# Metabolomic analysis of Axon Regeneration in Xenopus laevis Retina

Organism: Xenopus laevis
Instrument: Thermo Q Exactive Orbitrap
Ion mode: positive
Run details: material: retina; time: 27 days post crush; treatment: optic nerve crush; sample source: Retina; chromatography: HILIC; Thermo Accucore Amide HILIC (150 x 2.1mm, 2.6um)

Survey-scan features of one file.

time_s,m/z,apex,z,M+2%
249,520.3312,4.8e5,-,-
249,155.1441,4.8e5,-,-
249,242.2835,4.7e5,-,-
249,358.2061,4.7e5,-,-
249,314.3043,4.6e5,-,-
249,387.0858,4.5e5,-,-
249,372.2581,4.5e5,-,-
249,169.1331,4.5e5,-,-
249,581.3645,4.5e5,-,-
249,185.1589,4.5e5,-,-
249,75.0939,4.4e5,-,-
249,130.1224,4.4e5,-,-
249,148.0964,4.4e5,-,-
249,416.2840,4.4e5,-,-
249,516.3880,4.4e5,-,-
249,222.1694,4.4e5,-,-
249,268.2110,4.2e5,-,-
249,354.2838,4.2e5,-,-
249,560.4142,4.1e5,-,-
249,270.3146,4.1e5,-,-
249,625.3907,4.1e5,-,-
249,437.2345,4.0e5,-,-
249,197.1643,4.0e5,-,-
249,444.3309,3.9e5,-,-
249,345.3101,3.9e5,-,-
249,449.2860,3.9e5,-,-
249,380.1763,3.9e5,-,-
249,566.3441,3.8e5,1,-
249,495.0889,3.8e5,-,-
249,522.3181,3.7e5,-,-
249,251.1846,3.6e5,-,-
249,402.2323,3.6e5,-,-
249,117.1135,3.6e5,-,-
249,210.1596,3.5e5,-,-
249,212.1518,3.5e5,-,-
249,319.1354,3.5e5,-,-
249,299.3050,3.5e5,-,-
249,405.0520,3.4e5,-,-
249,113.0710,3.4e5,-,-
249,654.3960,3.3e5,-,-
249,343.2945,3.2e5,-,-
249,123.0916,3.2e5,-,-
249,428.3358,3.2e5,-,-
249,127.0864,3.2e5,-,-
249,195.1223,3.1e5,-,-
249,170.1228,3.1e5,-,-
249,348.3250,3.1e5,-,-
249,610.3702,3.1e5,-,-
249,128.1180,3.0e5,-,-
249,215.1249,3.0e5,-,-
249,326.2527,3.0e5,-,-
249,124.0868,2.9e5,-,-
249,192.1224,2.8e5,-,-
249,178.1222,2.8e5,-,-
249,176.1390,2.8e5,-,-
249,564.3571,2.7e5,-,-
249,155.1539,2.7e5,-,-
249,181.1694,2.7e5,-,-
249,252.1435,2.7e5,-,-
249,112.0888,2.6e5,-,-
249,131.1176,2.6e5,-,-
249,211.1436,2.6e5,-,-
249,278.2318,2.5e5,-,-
249,342.2111,2.5e5,-,-
249,314.1798,2.5e5,-,-
249,363.1613,2.5e5,-,-
249,224.1751,2.5e5,-,-
249,527.2731,2.5e5,-,-
249,155.1306,2.4e5,-,-
249,264.1950,2.4e5,-,-
249,386.2372,2.4e5,-,-
249,71.0820,2.3e5,-,-
249,254.1590,2.2e5,-,-
249,474.2899,2.2e5,-,-
249,350.1657,2.2e5,-,-
249,796.5387,2.2e5,1,-
249,186.1848,2.1e5,-,-
249,460.3100,2.1e5,-,-
249,142.0182,2.1e5,-,-
249,294.2266,2.0e5,-,-
249,127.0995,2.0e5,-,-
252,113.1073,1.6e6,-,-
253,86.0968,2.3e6,-,-
253,332.3300,1.2e6,1,-
253,105.0425,1.1e6,-,-
253,102.0915,1.1e6,-,-
253,304.2988,1.0e6,1,-
253,87.0920,7.8e5,-,-
253,298.3095,7.4e5,1,-
253,88.1124,4.1e5,-,-
253,282.3146,3.8e5,-,-
253,146.1172,3.8e5,-,-
253,263.0880,2.9e5,-,-
253,360.3612,2.9e5,-,-
253,95.0606,2.8e5,-,-
253,300.3251,2.8e5,-,-
253,115.1230,2.7e5,-,-
253,167.1538,2.4e5,-,-
256,232.1148,2.5e5,-,-
261,83.0608,2.0e6,-,-
261,102.0915,1.7e6,1,-
261,111.0917,1.6e6,-,-
261,210.1330,1.4e6,-,-
261,304.2988,1.4e6,-,-
261,105.0425,1.3e6,1,-
261,117.1134,8.4e5,-,-
261,88.1124,8.1e5,-,-
261,282.3147,6.0e5,1,-
261,100.1123,5.8e5,1,-
261,146.1172,5.8e5,-,-
261,97.0763,5.3e5,1,-
261,263.0881,4.6e5,1,-
261,167.1539,4.2e5,-,-
261,105.1105,3.5e5,-,-
261,353.1442,3.5e5,1,-
261,360.3612,3.4e5,1,-
261,95.0607,2.6e5,-,-
261,87.1002,2.6e5,-,-
261,144.9818,2.5e5,-,-
261,79.9902,2.4e5,-,-
261,257.3023,2.4e5,-,-
261,299.3128,2.4e5,-,-
262,196.2055,3.7e5,1,-
262,576.4088,2.3e5,1,-
262,388.2528,2.3e5,-,-
264,117.1134,1.7e6,1,2
264,332.3300,1.6e6,1,-
264,168.1257,1.5e6,1,32
264,256.2990,1.5e6,-,-
264,298.3095,1.1e6,-,-
264,232.1148,9.4e5,1,-
264,125.1072,7.1e5,1,-
264,301.2840,6.8e5,-,-
264,352.1813,6.4e5,1,-
264,212.1518,6.2e5,1,36
264,279.0924,5.5e5,1,-
264,100.1123,5.5e5,-,-
264,300.3251,4.4e5,-,-
264,87.0920,3.7e5,-,-
264,100.0871,3.6e5,-,-
264,168.1127,3.5e5,1,-
264,141.1382,3.4e5,-,-
264,160.1328,3.4e5,-,-
264,139.1226,3.3e5,1,-
264,329.3151,3.3e5,-,-
264,305.3021,3.3e5,1,-
264,88.0760,3.3e5,-,-
264,131.0813,3.1e5,-,-
264,318.2912,2.6e5,1,30
264,273.1663,2.5e5,-,-
264,129.1020,2.4e5,-,-
264,254.1590,2.4e5,1,-
264,176.1389,2.3e5,-,-
264,218.1857,2.3e5,1,-
264,620.4349,2.3e5,1,-
264,305.1560,2.2e5,1,-
264,344.2268,2.1e5,1,-
264,179.0347,2.1e5,-,-
265,102.1279,4.4e5,1,-
273,83.0608,1.7e6,1,-
273,111.0917,1.6e6,1,-
273,337.1453,1.5e6,-,-
273,86.0968,1.2e6,1,-
273,105.0425,9.6e5,1,-
273,117.1135,7.7e5,-,-
273,256.2990,6.4e5,1,-
273,97.0763,6.2e5,1,-
273,102.0915,5.7e5,1,-
273,332.3301,5.6e5,1,3
273,232.1149,5.5e5,1,-
273,304.2989,5.3e5,1,-
273,125.1072,4.9e5,-,-
273,88.0761,4.3e5,1,-
273,352.1813,4.2e5,1,-
273,134.1173,3.5e5,1,-
273,279.0925,3.5e5,1,-
273,170.1228,3.4e5,-,-
273,301.2840,3.1e5,1,-
273,88.1124,2.7e5,-,-
273,131.0813,2.5e5,-,-
273,139.1226,2.5e5,1,-
273,79.9902,2.3e5,-,-
273,278.0663,2.3e5,2,-
273,157.0968,2.2e5,-,-
273,183.1618,2.1e5,-,-
273,273.1663,2.1e5,-,-
282,337.1453,2.2e6,1,2
282,168.1258,1.8e6,1,33
282,232.1149,1.2e6,1,-
282,134.1173,1.1e6,1,-
282,256.2991,1.1e6,1,-
282,125.1072,9.8e5,1,-
282,332.3301,9.6e5,1,3
282,304.2989,8.8e5,1,-
282,117.1135,7.7e5,1,9
282,157.0968,7.2e5,1,-
282,273.1663,6.3e5,1,-
282,183.1618,6.0e5,1,37
282,102.1279,5.9e5,1,-
282,279.0925,5.6e5,1,-
282,139.1226,5.1e5,1,-
282,131.0813,4.5e5,-,-
282,203.2225,4.0e5,1,-
282,240.1798,3.9e5,1,-
282,168.1127,3.8e5,-,-
282,146.1172,3.2e5,-,-
282,119.1260,3.0e5,-,-
282,305.1561,3.0e5,1,-
282,217.1041,2.8e5,1,-
282,141.1383,2.7e5,1,-
282,329.3152,2.5e5,1,-
282,319.1354,2.4e5,1,31
282,167.1539,2.4e5,-,-
282,360.3612,2.2e5,1,-
282,169.1331,2.2e5,-,-
282,318.2912,2.1e5,1,33
282,296.2422,2.0e5,1,-
283,105.0425,2.0e6,1,-
283,83.0608,1.8e6,1,-
283,75.1003,1.2e6,-,-
283,102.0915,1.1e6,1,-
283,97.0763,1.1e6,1,-
283,100.1123,8.1e5,1,-
283,352.1813,7.9e5,1,-
283,196.2055,7.3e5,1,-
283,298.3095,6.7e5,1,-
283,88.0761,4.8e5,-,-
283,88.1124,4.6e5,-,-
283,301.2840,4.2e5,1,-
283,106.0864,4.2e5,-,-
283,79.9902,3.8e5,-,-
283,85.0764,3.7e5,-,-
283,182.1899,3.7e5,1,-
283,278.0663,3.0e5,2,-
283,313.1975,2.9e5,1,-
283,87.0921,2.9e5,-,-
283,130.1588,2.9e5,-,-
283,263.0881,2.8e5,1,-
283,300.3251,2.8e5,1,-
283,105.1105,2.7e5,-,-
283,282.3146,2.6e5,1,27
283,241.0488,2.5e5,-,-
283,261.1301,2.4e5,-,-
283,95.0606,2.3e5,-,-
283,90.0917,2.1e5,-,-
285,118.1226,2.1e6,-,-
285,79.9902,4.9e5,-,-
291,86.0967,2.5e5,-,-
293,337.1452,1.8e6,1,-
293,153.0897,1.7e6,-,-
293,102.0915,1.7e6,1,-
293,256.2990,1.6e6,1,-
293,134.1173,1.6e6,1,-
293,332.3300,1.6e6,1,-
293,79.9901,1.5e6,1,10
293,304.2988,1.3e6,1,-
293,125.1072,1.2e6,1,-
293,298.3094,1.2e6,1,-
293,273.1663,1.1e6,1,-
293,168.1257,1.0e6,1,33
293,106.0864,1.0e6,1,-
293,196.2054,1.0e6,1,-
293,352.1812,9.9e5,1,-
293,97.0762,9.6e5,1,-
293,100.1123,8.8e5,-,-
293,88.1124,7.5e5,-,-
293,232.1148,7.3e5,1,-
293,203.2224,7.0e5,1,-
293,155.0867,6.7e5,-,-
293,139.1226,6.7e5,1,-
293,313.1974,6.6e5,1,-
293,102.1279,6.3e5,-,-
293,157.0967,5.7e5,-,-
293,217.1040,5.6e5,1,-
293,282.3146,5.6e5,-,-
293,301.2839,5.5e5,1,-
293,183.1618,5.5e5,-,-
293,105.1105,5.4e5,-,-
293,87.0920,5.3e5,-,-
293,279.0924,5.3e5,1,-
293,182.1898,4.9e5,1,-
293,263.0880,4.9e5,-,-
293,300.3250,4.9e5,1,-
293,146.1171,4.8e5,-,-
293,305.1560,4.7e5,1,-
293,261.1300,4.6e5,1,-
293,95.0606,4.3e5,-,-
293,130.1588,4.1e5,1,-
293,331.2079,3.9e5,1,-
293,168.1127,3.9e5,-,-
293,167.1538,3.8e5,-,-
293,353.1441,3.8e5,1,-
293,114.1107,3.7e5,-,-
293,329.3151,3.6e5,1,-
293,141.1382,3.5e5,-,-
293,349.1820,3.5e5,1,-
293,100.0871,3.5e5,-,-
293,360.3612,3.5e5,1,-
293,115.1229,3.4e5,-,-
293,117.1134,3.4e5,-,-
293,131.0813,3.4e5,-,-
293,85.0764,3.3e5,-,-
293,393.2080,3.0e5,1,-
293,318.2911,3.0e5,1,31
293,278.0661,3.0e5,2,-
293,319.1353,3.0e5,-,-
293,130.0972,2.9e5,-,-
293,193.1330,2.4e5,1,-
293,102.0551,2.4e5,-,-
293,493.3119,2.4e5,1,-
293,87.1001,2.3e5,-,-
293,576.4085,2.3e5,1,-
293,106.0458,2.2e5,-,-
293,88.0760,2.2e5,-,-
293,153.1382,2.2e5,-,-
293,241.0488,2.2e5,-,-
293,581.3639,2.2e5,1,-
293,308.2421,2.1e5,1,-
293,90.0916,2.1e5,-,-
293,119.1259,2.1e5,-,-
293,129.1020,2.1e5,-,-
293,203.1748,2.1e5,-,-
293,121.0161,2.1e5,-,-
293,324.1500,2.1e5,-,-
293,277.1131,2.0e5,-,-
294,240.1797,3.0e5,1,-
298,111.0917,1.6e6,1,-
298,83.0608,1.5e6,1,-
298,102.0915,9.1e5,-,-
298,273.1662,8.3e5,1,-
298,337.1452,8.1e5,1,-
298,97.0762,8.0e5,1,-
298,75.1003,7.9e5,-,-
298,79.9901,7.8e5,-,-
298,196.2054,6.9e5,1,-
298,313.1974,6.4e5,1,-
298,102.1279,6.2e5,-,-
298,256.2990,5.9e5,1,-
298,134.1172,5.7e5,-,-
298,125.1071,5.0e5,-,-
298,168.1257,4.8e5,-,-
298,304.2988,4.8e5,1,-
298,352.1812,4.8e5,1,-
298,100.1123,4.7e5,1,-
298,332.3299,4.6e5,1,-
298,203.2224,4.4e5,-,-
298,331.2079,3.4e5,1,-
298,182.1898,3.3e5,1,-
298,298.3094,3.0e5,-,-
298,305.1560,2.9e5,-,-
298,139.1226,2.8e5,-,-
298,301.2839,2.7e5,-,-
298,183.1618,2.6e5,-,-
298,261.1300,2.6e5,-,-
298,279.0924,2.4e5,-,-
298,157.0967,2.4e5,-,-
298,155.0867,2.4e5,-,-
301,106.0864,5.2e5,-,-
303,105.0425,8.4e5,-,-
304,203.2225,1.5e6,1,-
304,232.1149,1.0e6,1,-
313,232.1148,7.1e5,1,-
313,102.0915,3.3e5,1,-
313,79.9902,2.3e5,-,-
314,284.3302,1.6e6,1,2
319,74.0969,6.0e5,1,-
319,86.0968,3.9e5,1,-
319,83.0608,2.7e5,1,-
319,102.0915,2.1e5,-,-
319,226.9507,2.1e5,-,-
324,105.0424,1.2e6,-,-
325,105.0424,1.3e6,-,-
337,105.0424,3.1e5,-,-
344,104.1071,6.5e5,1,-
344,284.3302,4.9e5,1,2
344,203.2225,4.0e5,1,-
346,105.0424,1.5e6,1,-
356,284.3302,4.9e5,1,2
358,105.0424,2.2e5,-,-
360,284.3302,3.7e5,1,-
361,232.1148,2.4e5,1,1
363,104.1071,4.8e5,-,-
363,105.0424,3.8e5,-,-
381,284.3301,4.4e5,1,2
381,104.1071,2.1e5,1,-
387,113.1073,2.8e5,1,-
388,284.3302,5.5e5,1,2
389,105.0424,5.4e5,-,-
393,105.0424,1.7e6,1,-
393,74.0969,8.1e5,1,-
393,104.1071,7.2e5,1,-
393,232.1147,2.6e5,1,-
394,284.3301,1.0e6,1,2
394,113.1073,6.0e5,1,-
394,74.0969,5.2e5,1,-
397,105.0424,1.3e6,-,-
397,74.0969,5.8e5,-,-
398,105.0424,8.8e5,-,-
404,104.1071,4.4e5,-,-
404,113.1073,4.2e5,-,-
